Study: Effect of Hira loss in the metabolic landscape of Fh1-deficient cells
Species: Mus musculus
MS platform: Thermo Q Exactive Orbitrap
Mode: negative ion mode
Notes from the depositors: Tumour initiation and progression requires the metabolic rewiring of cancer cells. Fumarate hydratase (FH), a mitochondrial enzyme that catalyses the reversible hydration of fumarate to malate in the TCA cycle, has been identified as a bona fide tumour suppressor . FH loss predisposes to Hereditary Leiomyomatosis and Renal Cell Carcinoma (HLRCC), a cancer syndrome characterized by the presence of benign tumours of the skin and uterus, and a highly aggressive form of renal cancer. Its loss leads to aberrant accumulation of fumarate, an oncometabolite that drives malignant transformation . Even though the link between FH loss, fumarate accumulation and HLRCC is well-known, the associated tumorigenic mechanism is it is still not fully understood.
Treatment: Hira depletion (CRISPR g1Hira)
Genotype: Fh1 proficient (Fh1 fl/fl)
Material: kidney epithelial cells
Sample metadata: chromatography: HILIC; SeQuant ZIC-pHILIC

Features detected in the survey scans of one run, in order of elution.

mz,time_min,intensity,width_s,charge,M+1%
212.024,6.11,4.4e5,17,-,-
230.988,6.13,3.9e5,15,-,-
264.743,6.13,2.4e5,36,-,-
142.051,6.13,2.3e5,36,-,-
295.085,6.15,1.4e5,16,-,-
142.917,6.17,8.0e5,8,-,-
114.052,6.17,1.2e5,15,-,-
138.020,6.19,8.7e5,150,-,-
140.920,6.21,7.8e5,9,-,-
239.004,6.21,9.9e4,21,-,-
463.128,6.27,3.5e5,31,1,22
300.009,6.27,1.4e5,40,-,-
219.186,6.27,9.4e4,23,-,-
169.850,6.29,6.1e5,23,-,-
266.741,6.29,5.9e5,38,-,-
171.848,6.29,1.8e5,26,-,-
140.920,6.31,1.2e6,6,-,-
167.852,6.31,4.3e5,24,-,-
142.917,6.32,1.2e6,20,-,-
268.740,6.32,5.9e5,37,-,-
253.884,6.34,2.6e5,29,-,-
330.862,6.36,7.0e5,27,1,14
304.681,6.36,4.5e5,20,-,-
222.765,6.36,4.5e5,27,-,-
461.131,6.36,3.6e5,31,1,22
224.763,6.36,3.6e5,23,-,-
302.683,6.36,3.3e5,16,-,-
306.679,6.36,3.1e5,18,-,-
292.005,6.36,2.6e5,40,-,-
290.007,6.36,2.5e5,40,-,-
305.680,6.36,2.3e5,18,-,-
220.767,6.36,2.0e5,26,-,-
308.677,6.36,1.4e5,15,-,-
302.008,6.36,1.2e5,35,-,-
299.686,6.36,1.2e5,18,-,-
300.685,6.38,9.9e4,15,-,-
303.682,6.40,4.3e5,15,-,-
301.684,6.40,3.4e5,16,-,-
140.920,6.42,1.1e6,13,-,-
255.882,6.42,3.2e5,29,-,-
256.880,6.42,2.2e5,28,-,-
270.739,6.42,2.2e5,36,-,-
123.057,6.44,1.4e5,162,-,-
93.035,6.46,1.1e6,11,-,-
258.733,6.46,1.5e5,12,-,-
167.054,6.46,1.0e5,14,-,-
96.970,6.48,1.3e6,6,-,-
123.902,6.48,3.9e5,12,-,-
180.813,6.48,1.8e5,13,-,-
125.900,6.48,1.8e5,7,-,-
262.729,6.48,1.2e5,11,-,-
98.967,6.50,4.6e5,6,-,-
176.818,6.50,2.6e5,12,-,-
260.731,6.50,2.1e5,11,-,-
259.732,6.50,2.0e5,8,-,-
257.734,6.50,1.7e5,8,-,-
211.787,6.52,1.3e5,9,-,-
178.816,6.54,3.8e5,12,-,-
213.784,6.54,2.5e5,9,-,-
215.782,6.54,1.7e5,9,-,-
214.784,6.54,1.5e5,12,-,-
224.013,6.56,9.6e4,9,-,-
216.781,6.58,1.7e5,10,-,-
224.791,6.60,1.7e5,15,-,-
130.088,6.62,1.1e6,43,-,-
154.037,6.62,8.3e5,27,-,-
171.832,6.62,4.5e5,25,-,-
197.808,6.62,1.1e5,19,-,-
198.981,6.62,9.4e4,13,-,-
169.834,6.64,9.6e5,21,-,-
167.837,6.64,7.8e5,21,-,-
222.792,6.64,2.0e5,14,-,-
220.793,6.64,1.7e5,13,-,-
364.955,6.66,1.4e5,15,-,-
173.829,6.66,1.3e5,13,-,-
106.041,6.66,1.2e5,7,-,-
362.957,6.67,1.3e5,12,-,-
324.084,6.69,1.1e5,16,-,-
245.067,6.69,9.9e4,13,-,-
113.025,6.71,5.9e5,8,-,-
215.017,6.73,2.2e5,24,-,-
172.830,6.73,1.4e5,40,-,-
517.101,6.73,1.1e5,10,-,-
127.026,6.73,1.0e5,17,-,-
87.009,6.75,4.2e5,24,-,-
386.183,6.75,1.9e5,36,1,19
515.105,6.75,1.5e5,22,-,-
440.166,6.75,1.0e5,10,-,-
418.172,6.75,9.5e4,23,-,-
78.919,6.77,1.1e6,5,-,-
323.080,6.77,7.5e5,22,-,-
293.069,6.77,5.7e5,18,1,8
256.060,6.77,3.2e5,15,-,-
322.084,6.77,1.8e5,22,-,-
259.083,6.77,1.4e5,15,-,-
307.085,6.77,1.1e5,18,-,-
370.114,6.77,9.4e4,14,-,-
162.049,6.79,1.4e5,170,-,-
258.057,6.79,1.3e5,14,-,-
242.053,6.79,1.3e5,23,-,-
71.014,6.81,4.7e5,6,-,-
215.050,6.81,1.8e5,25,-,-
154.869,6.81,1.7e5,45,-,-
180.840,6.81,1.4e5,32,-,-
217.016,6.81,1.1e5,12,-,-
115.019,6.81,9.6e4,6,-,-
317.125,6.81,9.5e4,12,-,-
149.046,6.83,3.4e5,17,-,-
397.117,6.83,1.6e5,17,-,-
261.056,6.83,1.6e5,20,-,-
125.025,6.83,1.5e5,39,-,-
215.013,6.83,1.3e5,8,-,-
295.008,6.83,1.3e5,27,-,-
215.068,6.83,1.1e5,18,-,-
83.014,6.83,9.5e4,20,-,-
101.024,6.85,5.6e5,6,-,-
85.029,6.85,4.3e5,42,-,-
555.155,6.85,3.3e5,15,-,-
75.009,6.85,2.8e5,177,-,-
457.146,6.85,2.5e5,45,-,-
91.778,6.85,2.5e5,16,-,-
296.115,6.85,2.1e5,38,-,-
403.083,6.85,2.1e5,16,-,-
215.117,6.85,1.7e5,23,-,-
326.126,6.85,1.0e5,7,-,-
113.025,6.87,9.2e5,10,1,6
71.014,6.87,4.8e5,14,-,-
136.892,6.87,3.2e5,46,-,-
445.084,6.87,2.6e5,14,-,-
170.834,6.87,2.4e5,47,-,-
176.844,6.87,2.3e5,36,-,-
554.160,6.87,2.2e5,13,-,-
292.073,6.87,1.5e5,22,-,-
285.099,6.87,1.0e5,16,-,-
97.030,6.87,9.4e4,16,-,-
116.072,6.89,8.7e5,8,-,-
293.011,6.89,3.8e5,22,-,-
549.058,6.89,3.5e5,21,-,-
470.084,6.89,3.4e5,21,-,-
247.041,6.89,2.0e5,27,-,-
135.895,6.89,1.3e5,32,-,-
402.087,6.89,1.3e5,5,-,-
355.141,6.89,9.8e4,16,-,-
138.020,6.91,7.1e5,55,-,-
217.019,6.91,3.6e5,24,-,-
217.022,6.91,2.3e5,20,-,-
95.025,6.91,1.0e5,53,-,-
437.989,6.91,1.0e5,17,-,-
471.080,6.92,7.5e5,21,1,19
311.114,6.92,3.1e5,40,-,-
152.872,6.92,2.7e5,44,-,-
507.057,6.92,1.8e5,18,-,-
308.058,6.92,1.5e5,14,-,-
215.042,6.94,8.2e5,21,-,-
85.029,6.94,3.7e5,23,-,-
178.844,6.94,1.9e5,28,-,-
422.160,6.94,1.7e5,18,-,-
393.103,6.94,1.3e5,18,-,-
360.131,6.96,5.0e5,16,-,-
162.041,6.96,4.2e5,25,-,-
205.083,6.96,2.2e5,23,-,-
204.056,6.96,1.6e5,15,-,-
327.109,6.96,1.1e5,22,-,-
154.037,6.98,5.0e5,15,-,-
187.042,6.98,1.3e5,21,-,-
360.012,7.00,9.7e5,24,-,-
87.045,7.00,7.1e5,8,-,-
438.986,7.00,4.2e5,23,1,13
149.046,7.00,2.1e5,9,-,-
279.099,7.00,1.4e5,22,-,-
548.061,7.00,1.4e5,21,-,-
242.104,7.00,1.3e5,17,-,-
202.072,7.00,1.1e5,6,-,-
202.084,7.00,1.1e5,17,-,-
240.033,7.00,1.1e5,8,-,-
198.061,7.00,1.1e5,8,-,-
318.011,7.02,8.2e5,23,-,-
391.156,7.02,6.6e5,16,1,28
205.053,7.02,6.1e5,24,-,-
383.124,7.02,5.6e5,17,-,-
212.024,7.02,4.0e5,28,-,-
354.033,7.02,3.9e5,15,-,-
287.053,7.02,3.2e5,27,-,-
241.030,7.02,2.8e5,22,-,-
284.031,7.02,2.5e5,14,-,-
168.837,7.02,2.4e5,40,-,-
342.135,7.02,1.6e5,10,-,-
141.003,7.02,1.5e5,28,-,-
396.985,7.02,1.3e5,9,-,-
506.060,7.02,1.3e5,10,-,-
244.120,7.02,1.2e5,21,-,-
275.000,7.02,1.2e5,15,-,-
404.094,7.02,1.2e5,6,-,-
265.020,7.02,1.1e5,9,-,-
369.121,7.02,1.0e5,15,-,-
399.097,7.02,9.9e4,9,-,-
245.044,7.04,9.0e5,32,-,-
329.153,7.04,3.0e5,27,1,32
310.130,7.04,2.8e5,43,-,-
175.073,7.04,2.0e5,21,-,-
178.840,7.04,1.3e5,14,-,-
148.044,7.06,2.5e5,49,-,-
227.093,7.06,1.6e5,23,-,-
198.072,7.06,1.2e5,17,-,-
461.161,7.06,1.2e5,25,-,-
181.064,7.06,1.1e5,13,-,-
367.119,7.06,1.0e5,9,-,-
279.039,7.06,1.0e5,21,-,-
368.118,7.08,4.2e5,8,-,-
451.111,7.08,2.6e5,22,-,-
290.089,7.08,1.6e5,18,-,-
238.026,7.10,7.5e5,20,1,10
212.929,7.10,3.0e5,25,-,-
146.083,7.10,2.8e5,17,-,-
106.041,7.10,2.5e5,10,-,-
188.093,7.10,2.1e5,18,-,-
130.957,7.10,1.5e5,21,-,-
252.067,7.10,1.4e5,7,-,-
184.109,7.10,1.4e5,31,-,-
294.180,7.10,1.4e5,31,-,-
517.102,7.10,1.1e5,23,-,-
384.127,7.10,1.0e5,9,-,-
196.075,7.12,3.6e5,22,-,-
306.077,7.12,3.3e5,24,-,-
145.062,7.12,3.0e5,18,-,-
154.948,7.12,2.4e5,24,-,-
250.051,7.12,2.1e5,68,-,-
239.004,7.12,2.0e5,29,-,-
245.115,7.12,2.0e5,27,-,-
347.139,7.12,1.7e5,14,-,-
273.102,7.12,1.7e5,18,-,-
232.095,7.12,1.6e5,18,-,-
243.027,7.12,1.1e5,14,-,-
427.132,7.12,1.1e5,17,-,-
119.050,7.12,1.0e5,16,-,-
299.114,7.12,1.0e5,16,-,-
316.141,7.12,9.9e4,15,-,-
242.115,7.12,9.7e4,25,-,-
182.071,7.12,9.6e4,27,-,-
209.935,7.14,1.3e6,21,1,8
218.041,7.14,7.1e5,17,-,-
449.114,7.14,6.3e5,25,1,16
87.009,7.14,5.4e5,25,-,-
226.109,7.14,3.8e5,22,-,-
268.902,7.14,2.5e5,24,-,-
168.078,7.14,2.2e5,24,-,-
163.040,7.14,2.0e5,28,-,-
419.012,7.14,1.9e5,25,-,-
328.169,7.14,1.8e5,17,-,-
361.142,7.14,1.7e5,18,-,-
201.089,7.14,1.6e5,16,-,-
181.029,7.14,1.3e5,17,-,-
311.169,7.14,1.3e5,17,-,-
272.055,7.14,1.0e5,15,-,-
464.982,7.14,9.5e4,10,-,-
172.958,7.15,1.0e6,30,-,-
92.928,7.15,1.0e6,15,-,-
207.072,7.15,1.4e5,17,-,-
254.104,7.15,1.3e5,19,-,-
161.057,7.15,1.1e5,22,-,-
177.034,7.15,1.1e5,21,-,-
328.156,7.15,9.9e4,15,-,-
152.072,7.15,9.4e4,23,-,-
288.910,7.17,9.4e5,24,-,-
287.912,7.17,3.9e5,17,1,12
364.890,7.17,1.8e5,21,1,37
173.958,7.17,1.4e5,16,-,-
76.970,7.17,1.4e5,20,-,-
270.899,7.17,1.3e5,18,-,-
234.922,7.17,1.2e5,22,-,-
290.906,7.17,9.8e4,21,-,-
247.061,7.19,9.4e5,62,-,-
174.947,7.19,5.2e5,22,-,-
311.913,7.19,4.8e5,20,-,-
306.014,7.19,2.2e5,30,-,-
390.887,7.19,1.5e5,16,-,-
335.903,7.19,1.3e5,17,-,-
254.000,7.19,9.8e4,13,-,-
325.157,7.19,9.6e4,13,-,-
94.925,7.21,8.4e5,15,-,-
336.899,7.21,4.3e5,20,1,24
304.016,7.21,3.5e5,23,-,-
205.075,7.21,3.4e5,20,-,-
315.906,7.21,1.7e5,20,-,-
199.954,7.21,1.4e5,23,-,-
233.935,7.21,1.4e5,20,-,-
288.121,7.21,1.3e5,22,-,-
210.939,7.21,1.3e5,19,-,-
459.143,7.21,1.1e5,12,-,-
278.938,7.21,1.0e5,13,-,-
232.925,7.23,1.0e6,29,-,-
234.931,7.23,5.0e5,21,-,-
347.104,7.23,1.0e5,21,-,-
363.972,7.23,9.7e4,20,-,-
105.019,7.25,9.7e5,8,-,-
252.942,7.25,9.5e5,23,-,-
289.070,7.25,8.7e5,19,1,11
132.946,7.25,4.1e5,25,-,-
140.010,7.25,2.2e5,13,-,-
236.929,7.25,2.2e5,20,-,-
233.925,7.25,1.5e5,29,-,-
134.944,7.25,1.5e5,19,-,-
380.906,7.25,1.3e5,17,-,-
92.928,7.27,1.3e6,8,-,-
193.014,7.27,1.2e6,13,-,-
258.922,7.27,5.6e5,25,-,-
254.939,7.27,4.3e5,21,-,-
276.932,7.27,3.5e5,24,-,-
251.946,7.27,2.5e5,21,-,-
253.942,7.27,2.1e5,22,-,-
178.055,7.27,1.7e5,29,-,-
78.959,7.27,1.4e5,22,-,-
406.903,7.27,1.1e5,21,-,-
356.916,7.27,1.0e5,16,-,-
200.951,7.27,9.4e4,21,-,-
94.925,7.29,9.0e5,5,-,-
114.031,7.29,8.9e5,13,-,-
197.958,7.29,3.6e5,27,-,-
158.034,7.29,2.5e5,10,-,-
257.925,7.29,1.9e5,20,-,-
333.916,7.29,1.1e5,19,-,-
275.936,7.29,1.1e5,16,-,-
259.921,7.29,1.1e5,21,-,-
164.039,7.29,1.0e5,27,-,-
75.009,7.31,7.7e5,14,-,-
329.923,7.31,3.8e5,21,-,-
195.011,7.31,3.7e5,13,-,-
97.004,7.31,2.1e5,13,-,-
157.030,7.31,9.9e4,12,-,-
94.925,7.35,8.0e5,6,-,-
346.892,7.35,1.7e5,51,-,-
94.981,7.37,1.2e6,16,-,-
130.889,7.37,1.5e5,17,-,-
128.892,7.37,1.3e5,15,-,-
239.130,7.37,1.0e5,38,-,-
75.009,7.39,1.0e6,5,-,-
129.039,7.39,3.7e5,14,1,12
96.973,7.41,1.4e5,20,-,-
101.061,7.44,1.1e6,6,-,-
129.027,7.44,1.1e5,8,-,-
143.035,7.46,1.1e6,27,-,-
75.009,7.46,8.9e5,5,-,-
75.009,7.52,9.6e5,5,-,-
142.051,7.52,9.4e5,21,-,-
101.061,7.52,9.4e5,8,-,-
129.039,7.52,5.8e5,8,-,-
363.024,7.52,2.5e5,23,-,-
284.050,7.56,9.8e5,21,-,-
207.068,7.56,7.8e5,23,1,8
115.004,7.56,5.2e5,12,-,-
371.137,7.56,2.5e5,17,1,13
267.036,7.56,1.0e5,22,-,-
130.036,7.58,1.2e6,15,-,-
220.049,7.58,9.4e5,21,-,-
88.004,7.58,8.1e5,16,-,-
102.020,7.58,7.7e5,13,-,-
217.060,7.58,3.2e5,20,-,-
217.058,7.58,2.1e5,19,-,-
286.048,7.58,1.3e5,20,-,-
243.045,7.60,1.1e5,15,-,-
217.063,7.60,1.0e5,13,-,-
146.046,7.62,1.1e6,16,-,-
96.966,7.62,1.2e5,5,-,-
128.030,7.62,9.9e4,17,-,-
133.047,7.64,1.5e5,16,-,-
206.072,7.66,2.4e5,19,-,-
221.050,7.66,1.8e5,20,-,-
133.014,7.66,1.8e5,9,-,-
139.985,7.68,1.6e5,26,-,-
199.020,7.72,1.6e5,23,-,-
135.895,7.73,1.2e5,6,-,-
88.004,7.75,1.2e6,10,-,-
102.020,7.75,1.0e6,12,-,-
75.009,7.79,1.1e6,9,-,-
120.038,7.79,3.5e5,29,-,-
303.980,7.79,2.9e5,22,-,-
133.047,7.79,2.4e5,14,-,-
409.987,7.79,1.5e5,21,-,-
212.093,7.79,1.1e5,32,-,-
195.976,7.81,9.8e5,16,-,-
142.973,7.81,9.8e5,17,-,-
193.979,7.81,7.1e5,20,-,-
87.973,7.81,5.1e5,20,-,-
301.983,7.81,5.0e5,15,-,-
248.980,7.81,4.1e5,16,-,-
129.027,7.81,2.9e5,16,-,-
250.977,7.81,2.9e5,16,-,-
246.983,7.81,2.5e5,20,-,-
299.986,7.81,2.4e5,16,-,-
356.984,7.81,2.3e5,14,-,-
354.986,7.81,1.7e5,15,-,-
128.031,7.81,1.6e5,19,-,-
305.977,7.81,1.5e5,5,-,-
407.990,7.81,1.4e5,12,-,-
329.483,7.81,1.3e5,12,-,-
199.971,7.81,1.2e5,16,-,-
197.023,7.83,4.1e5,44,-,-
215.010,7.83,2.2e5,88,-,-
167.046,7.83,2.1e5,32,-,-
328.485,7.83,9.4e4,9,-,-
